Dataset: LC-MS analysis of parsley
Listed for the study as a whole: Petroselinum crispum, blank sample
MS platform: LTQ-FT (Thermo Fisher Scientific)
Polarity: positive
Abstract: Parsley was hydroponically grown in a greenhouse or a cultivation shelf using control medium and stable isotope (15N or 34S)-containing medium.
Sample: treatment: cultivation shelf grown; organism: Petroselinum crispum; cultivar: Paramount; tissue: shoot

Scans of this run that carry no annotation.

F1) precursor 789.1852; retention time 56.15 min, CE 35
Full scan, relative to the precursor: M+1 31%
strong (>30%): 395.1570 396.0980 754.1780
medium (5-30%): 231.1759 255.0784 256.0047 377.1175 378.2717 381.4355 424.9510 540.7451 541.5873 542.1938 608.2242 626.3937 686.2934 703.2218 727.3464 728.4189 746.4811 771.7593 772.4224

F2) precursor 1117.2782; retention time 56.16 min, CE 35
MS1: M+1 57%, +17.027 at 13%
strong (>30%): 532.0380 601.4723 617.2838 618.9030 1100.8157
medium (5-30%): 920.1593 947.7140

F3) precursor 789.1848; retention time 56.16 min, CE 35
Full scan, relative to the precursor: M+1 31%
strong (>30%): 395.1040 396.0757 754.3017
medium (5-30%): 231.1768 255.0838 321.1122 343.2361 378.2529 541.1396 542.2599 607.2623 608.2786 625.1945 626.2673 685.3902 686.3707 704.3155 727.0327 728.4050 746.0092 752.9703 772.3724

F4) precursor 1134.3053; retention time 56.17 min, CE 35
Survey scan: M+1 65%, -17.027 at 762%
strong (>30%): 601.4844 956.8344 1110.9420 1116.0369

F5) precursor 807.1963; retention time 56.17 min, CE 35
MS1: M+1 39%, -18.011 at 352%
strong (>30%): 355.1332 524.0983 743.2212
medium (5-30%): 338.9702 561.2382 626.5594 659.5255 719.5457 788.9099

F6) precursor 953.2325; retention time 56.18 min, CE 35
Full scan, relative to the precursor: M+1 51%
strong (>30%): 377.2953 614.5054 725.5089 776.6940 791.6628 917.6384
medium (5-30%): 718.2067 937.7875

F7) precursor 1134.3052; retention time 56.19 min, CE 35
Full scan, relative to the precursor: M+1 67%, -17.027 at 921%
strong (>30%): 933.9296 948.9100 1004.1826 1054.4218 1070.6240 1098.6482

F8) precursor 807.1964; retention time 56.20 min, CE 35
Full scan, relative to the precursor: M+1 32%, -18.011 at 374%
strong (>30%): 349.2122 583.5088 698.5013 703.3077 774.5184 788.1568
medium (5-30%): 494.7183 623.5435

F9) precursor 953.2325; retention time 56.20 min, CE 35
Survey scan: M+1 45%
strong (>30%): 583.6152

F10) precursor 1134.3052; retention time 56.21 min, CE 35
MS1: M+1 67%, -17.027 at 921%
strong (>30%): 633.5329 1116.9634
medium (5-30%): 601.4286 793.5409

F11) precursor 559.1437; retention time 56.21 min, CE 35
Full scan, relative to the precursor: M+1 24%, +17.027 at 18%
strong (>30%): 377.0079 397.2996 542.9995
medium (5-30%): 166.0655 231.1624 232.0550 267.0262 296.1677 301.9276 316.8384 333.2180 355.1093 402.6818 414.1706 456.3442 457.4940 471.4268 517.7067 525.0424 526.2302 528.4383 543.8230

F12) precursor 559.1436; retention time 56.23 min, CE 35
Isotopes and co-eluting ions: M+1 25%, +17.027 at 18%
strong (>30%): 451.5504 486.2245 517.2335 543.2846
medium (5-30%): 201.1511 265.9587 296.3568 455.7288 505.3064 515.5437 525.0187

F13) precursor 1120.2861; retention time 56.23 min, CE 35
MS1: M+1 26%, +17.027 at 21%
strong (>30%): 871.3472

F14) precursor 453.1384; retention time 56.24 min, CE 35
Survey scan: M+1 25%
strong (>30%): 147.0410 291.1233
medium (5-30%): 165.0596 271.0880 288.9839 309.0158 351.1794 417.2780 434.9287
weak (<5%): 145.0141 187.0840 231.0641 255.1064 273.1539

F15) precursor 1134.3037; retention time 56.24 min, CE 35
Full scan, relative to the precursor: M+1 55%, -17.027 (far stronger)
strong (>30%): 583.0994 603.1625 685.8843 789.3882 1073.6311 1093.7521
medium (5-30%): 788.6936 853.9517 1116.7300

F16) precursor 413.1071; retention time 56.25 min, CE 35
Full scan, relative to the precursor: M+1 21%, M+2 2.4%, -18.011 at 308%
strong (>30%): 395.2315
medium (5-30%): 214.1286 282.2000 293.3252 339.3711 396.1409
weak (<5%): 134.0438 160.1859 165.1122 198.1947 222.8701 289.2334 316.2202 328.2551 353.3283 357.9695 364.2832 369.1931 381.0968

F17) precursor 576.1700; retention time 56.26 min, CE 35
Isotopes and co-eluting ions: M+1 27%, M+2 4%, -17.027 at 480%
strong (>30%): 200.8310 255.2943 286.9137 326.4041 335.3885 385.0688 389.3253 395.3195 395.9283 430.1727 518.3775 549.6216 550.5056 559.0370
medium (5-30%): 185.1637 301.2232 365.0255 467.6875 489.3618 519.5618 533.0045

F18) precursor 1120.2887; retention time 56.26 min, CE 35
strong (>30%): 619.5979 838.1897 955.5085 988.7405
medium (5-30%): 1047.6924

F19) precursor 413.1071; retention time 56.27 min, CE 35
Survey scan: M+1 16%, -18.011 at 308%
strong (>30%): 353.2997 367.3661 395.4271 396.1453 399.1961
medium (5-30%): 160.8568 203.1268 211.1611 233.1928 247.0226 271.1459 278.1650 301.2166 317.2250 364.7755 368.3048 371.4029 381.4077 385.8874
weak (<5%): 156.9324 247.8011

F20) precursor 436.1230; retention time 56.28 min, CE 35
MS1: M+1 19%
strong (>30%): 146.9583 272.0553 290.0632 400.1070 418.0987
medium (5-30%): 227.0185 245.0783 255.1039 280.1408 296.0437 314.1273 335.1743 350.1289 353.1542 374.0941 376.1949
weak (<5%): 213.1005 228.2776 253.9979 268.0858 332.2636 359.2047

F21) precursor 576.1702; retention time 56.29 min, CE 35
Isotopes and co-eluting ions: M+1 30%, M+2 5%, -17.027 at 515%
strong (>30%): 164.8727 365.1155 394.8907 395.7163 558.1982 559.3710
medium (5-30%): 254.9148 271.1766 296.1665 396.3221 413.3799 419.2408 422.2416 471.3325 533.0980 542.6639

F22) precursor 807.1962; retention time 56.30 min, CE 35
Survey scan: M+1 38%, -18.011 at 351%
strong (>30%): 582.7714 611.4755 662.5590 773.7880 789.5806

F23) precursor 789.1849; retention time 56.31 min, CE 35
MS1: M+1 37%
strong (>30%): 395.1241 396.0601 397.2924 754.2099
medium (5-30%): 230.8183 255.1208 273.0750 377.1664 542.3196 583.4265 606.9028 609.0262 627.2967 686.4703 687.3970 704.0562 705.4236 728.2555 729.4649 746.3442 755.2280 772.6604

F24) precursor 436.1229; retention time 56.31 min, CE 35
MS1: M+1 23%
strong (>30%): 146.9573 272.1452 290.0714 418.1563
medium (5-30%): 227.0541 244.9652 255.0269 280.1946 296.0153 332.1762 335.0894 350.2533 353.1171 358.9130 374.2105 400.1921
weak (<5%): 126.1147 254.0333 268.1717 314.1808 376.2764 395.2368

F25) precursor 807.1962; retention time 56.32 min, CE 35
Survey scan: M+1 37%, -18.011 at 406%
strong (>30%): 764.2611

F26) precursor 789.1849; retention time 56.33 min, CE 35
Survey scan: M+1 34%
strong (>30%): 395.3027 396.2382 397.3029 728.9786 755.1330 773.0733
medium (5-30%): 255.0746 341.1677 377.1706 382.1021 425.2156 427.0778 523.4208 542.1809 543.3421 609.2988 625.5056 628.2531 687.3596 700.7818 703.0869 763.5414

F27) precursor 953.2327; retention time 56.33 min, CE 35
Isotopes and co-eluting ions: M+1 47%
strong (>30%): 531.1904 724.6879 936.4876
medium (5-30%): 771.4204

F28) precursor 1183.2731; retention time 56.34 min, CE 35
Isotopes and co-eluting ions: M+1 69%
strong (>30%): 395.2319 541.0965 607.1763 753.1820 789.2208 935.0894 1097.1191 1165.2284
medium (5-30%): 425.3233 466.9143 625.1605 685.3423 709.5112 771.3230 772.5035 790.2614 915.2932 983.1840 1043.4814 1098.2616 1139.1746 1147.4043

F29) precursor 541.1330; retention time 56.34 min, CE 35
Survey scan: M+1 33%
strong (>30%): 231.1129 255.1516 273.1154 341.0913 359.1490 377.1976 523.3111
medium (5-30%): 165.1275 172.9266 175.1761 199.0930 229.1839 275.1996 348.2580 376.4036 395.2115 495.1149 497.5876 512.5731 513.3229 522.2684

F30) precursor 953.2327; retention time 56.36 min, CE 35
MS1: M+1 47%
strong (>30%): 673.7026 867.3618
medium (5-30%): 791.0942

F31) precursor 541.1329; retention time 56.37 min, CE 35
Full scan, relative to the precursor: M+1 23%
strong (>30%): 231.0301 254.9861 273.0999 377.2910 495.2114 523.2531
medium (5-30%): 170.1359 210.9835 213.1019 247.0418 275.3019 289.1418 293.2017 311.2750 323.1974 331.3041 340.6979 341.3184 351.2582 437.1853 497.6622 513.2324

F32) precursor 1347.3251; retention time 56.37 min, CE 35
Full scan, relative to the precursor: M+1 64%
strong (>30%): 952.3618

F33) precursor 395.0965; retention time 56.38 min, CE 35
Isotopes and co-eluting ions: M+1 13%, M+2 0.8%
strong (>30%): 146.9432 147.9797 149.0245
medium (5-30%): 293.1673 379.2321
weak (<5%): 119.0253 120.0334 126.9315 167.0695 231.0966 232.0257 233.1657 291.0903 292.1182 378.2240

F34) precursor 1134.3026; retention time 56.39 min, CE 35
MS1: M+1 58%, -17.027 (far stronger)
strong (>30%): 909.3953 955.8605 972.3466 975.0116 1093.4346
medium (5-30%): 1054.3684 1073.7280 1090.0918

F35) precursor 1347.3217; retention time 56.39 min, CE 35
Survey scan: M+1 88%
strong (>30%): 587.3358

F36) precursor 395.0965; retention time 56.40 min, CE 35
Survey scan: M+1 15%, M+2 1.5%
strong (>30%): 146.9559 147.9955
medium (5-30%): 148.9957 233.0500 291.1549 292.1346 293.2179 378.3704 379.2317
weak (<5%): 118.9742 119.9875 165.0285 231.0244 232.1375

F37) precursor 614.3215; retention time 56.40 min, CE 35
strong (>30%): 345.0361 449.0039 450.0170 596.2173
medium (5-30%): 301.8620 326.2761 346.0225 362.7542 364.1041 387.6744 406.1806 430.9583 431.8372 442.0714 444.5297 447.7924 492.1316 509.7435 529.5340 552.3757 582.3697 595.4084

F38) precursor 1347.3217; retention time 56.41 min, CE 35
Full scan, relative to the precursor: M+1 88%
strong (>30%): 1065.9822

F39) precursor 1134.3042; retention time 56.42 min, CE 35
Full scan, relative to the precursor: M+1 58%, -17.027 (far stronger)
strong (>30%): 463.4109 972.8845
medium (5-30%): 396.1223 495.3238 725.5775 1090.0831

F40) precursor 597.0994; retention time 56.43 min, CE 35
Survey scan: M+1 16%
strong (>30%): 433.1732 553.2219
medium (5-30%): 389.2318 450.9982 511.0839 540.2747
weak (<5%): 430.8694 524.2123 528.5029 529.3160 538.4995 569.6065 581.4160

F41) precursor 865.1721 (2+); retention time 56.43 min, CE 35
strong (>30%): 386.3122 423.4201 763.6281 847.6064
medium (5-30%): 248.9880 305.4030

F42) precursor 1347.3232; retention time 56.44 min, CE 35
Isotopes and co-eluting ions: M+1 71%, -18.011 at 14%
strong (>30%): 811.6451 1204.0547
medium (5-30%): 1307.8418

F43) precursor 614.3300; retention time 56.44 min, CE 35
strong (>30%): 344.8331 345.9976 430.9191 432.0029 448.8748 450.0300 595.9477
medium (5-30%): 278.8971 286.2288 328.1942 362.9410 384.1785 388.1578 460.1935 490.3913 508.7316 509.8814 527.3826 567.1762 570.0253
weak (<5%): 387.2454 460.9833

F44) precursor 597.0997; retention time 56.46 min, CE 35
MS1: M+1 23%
strong (>30%): 433.1453 553.2917
medium (5-30%): 388.9261 451.3664 511.2391 552.6714
weak (<5%): 363.2521 371.0379 406.2518 414.9558 450.7292 518.8872 535.3488 569.5891 578.2719

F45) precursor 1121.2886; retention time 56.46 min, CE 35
strong (>30%): 890.1700 990.1108
medium (5-30%): 322.0044 665.9612 765.9908 778.2126 790.2477 876.0375 878.0879 878.9886 1085.6843
weak (<5%): 443.1690 454.0786 555.0942 558.6936 566.2075 654.5452 666.8279 757.9294 969.5685 1077.6069 1102.5905

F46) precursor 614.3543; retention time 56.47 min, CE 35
strong (>30%): 430.8217 431.9048 450.0911 595.6983
medium (5-30%): 283.0170 315.0020 326.9597 328.1599 345.1570 345.9855 405.7993 448.0693 448.9647 461.1943 509.8896 527.8732 569.5681 570.3676 596.3246
weak (<5%): 270.0644 465.9600 479.8967

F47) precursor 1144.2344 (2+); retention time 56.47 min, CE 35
strong (>30%): 488.1207 490.3935 584.2289 862.0790 990.7548
medium (5-30%): 648.6122

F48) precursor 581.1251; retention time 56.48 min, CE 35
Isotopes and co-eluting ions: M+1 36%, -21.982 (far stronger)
strong (>30%): 373.2314 417.1470 537.2025
medium (5-30%): 399.2031 493.1939 495.3454
weak (<5%): 391.1806 435.2546 475.2433

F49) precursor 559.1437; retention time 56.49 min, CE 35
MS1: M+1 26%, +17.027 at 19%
strong (>30%): 407.3618 541.2996
medium (5-30%): 226.9545 252.9347 291.2647 293.1904 303.2985 395.4042 455.2794 515.4499 527.2900 540.3777

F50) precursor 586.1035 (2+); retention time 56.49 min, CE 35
strong (>30%): 299.1903 464.1974 541.3647 567.2442 568.7294
medium (5-30%): 167.0371 255.0458 281.3052 317.1857 323.3192 334.8974 341.2137 420.1226 421.3349 432.4443 436.2325 441.5255 469.4484 503.4092 523.3415 539.4150 557.5665

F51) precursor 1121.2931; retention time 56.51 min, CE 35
strong (>30%): 889.9446 990.0629
medium (5-30%): 746.0631 778.1513 878.2236 1084.5488
weak (<5%): 432.1893 540.0737 584.2435 603.3771 656.2914 662.4092 766.8535 790.2010 857.7450

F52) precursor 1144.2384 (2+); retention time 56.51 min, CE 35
strong (>30%): 583.1949 705.5586 728.0370 1125.6534 1126.4375
medium (5-30%): 560.3641 633.2083 709.2543 712.8368 810.6149 981.6947 1127.1320

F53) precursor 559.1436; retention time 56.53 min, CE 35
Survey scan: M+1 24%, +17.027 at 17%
strong (>30%): 514.4332 541.3494
medium (5-30%): 195.0859 237.2073 308.6673 374.1987 377.1171 397.4324 405.1395 424.1178 476.1895 498.9780 512.7035 540.4410

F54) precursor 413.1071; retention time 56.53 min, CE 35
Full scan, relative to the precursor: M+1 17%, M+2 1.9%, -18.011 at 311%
strong (>30%): 395.1501
weak (<5%): 147.0373 164.9650 377.0827

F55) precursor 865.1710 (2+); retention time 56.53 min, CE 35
strong (>30%): 304.3921 366.5766 471.3665 519.0618 751.4396 820.4647 822.6387
medium (5-30%): 271.2362 380.1074 453.0072 505.2556

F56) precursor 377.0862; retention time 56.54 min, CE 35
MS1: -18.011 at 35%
strong (>30%): 147.0195 255.1077 333.1957 359.1367
medium (5-30%): 108.9134 118.9876 159.0862 165.0487 186.9863 189.0746 211.0964 213.1024 237.0961 273.0058 291.2360 297.1586 341.0411
weak (<5%): 127.0655 171.0692 183.1101 209.0925 227.1609

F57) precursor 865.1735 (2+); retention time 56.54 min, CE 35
strong (>30%): 471.3369 577.6213 657.4343 737.2303 833.0945 846.4415
medium (5-30%): 394.3756 431.4115 568.0464 583.6454 677.9892 682.4802 777.9625

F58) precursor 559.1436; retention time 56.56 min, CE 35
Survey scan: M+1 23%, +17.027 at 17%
strong (>30%): 396.0906 449.3940 542.0999
medium (5-30%): 165.1056 200.9848 294.1970 322.6956 328.2346 351.1191 378.1558 380.2092 395.2051 428.1549 434.7869 437.4224 442.9697 456.0809 479.2565 498.1362 524.5006 532.3358 541.0146

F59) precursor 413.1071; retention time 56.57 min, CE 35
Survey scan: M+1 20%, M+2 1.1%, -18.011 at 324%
strong (>30%): 395.0609
weak (<5%): 147.0299

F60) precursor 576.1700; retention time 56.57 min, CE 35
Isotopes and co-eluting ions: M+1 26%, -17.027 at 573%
strong (>30%): 395.1962
medium (5-30%): 394.4020 558.0476
weak (<5%): 255.0346 359.0656 541.1381 558.7209

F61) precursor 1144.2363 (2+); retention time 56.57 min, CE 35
strong (>30%): 531.6055 564.6586 576.7345 645.5295 678.2172 753.5908 835.8679 961.2334 999.7445 1126.3459
medium (5-30%): 626.5720 1083.9221 1127.5183 1145.8362 1170.2621

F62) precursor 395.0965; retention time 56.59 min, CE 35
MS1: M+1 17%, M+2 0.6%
strong (>30%): 147.0199
medium (5-30%): 165.0503 231.0436 291.1808 377.2174
weak (<5%): 118.9379 127.0580

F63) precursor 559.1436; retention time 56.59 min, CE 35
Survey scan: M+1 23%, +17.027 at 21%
strong (>30%): 413.3527 415.4424 514.4504 528.9916 542.4112
medium (5-30%): 226.2481 255.2660 256.1625 261.1216 270.1879 270.9653 296.1237 395.2599 444.1843 456.1163 523.0764 543.6386
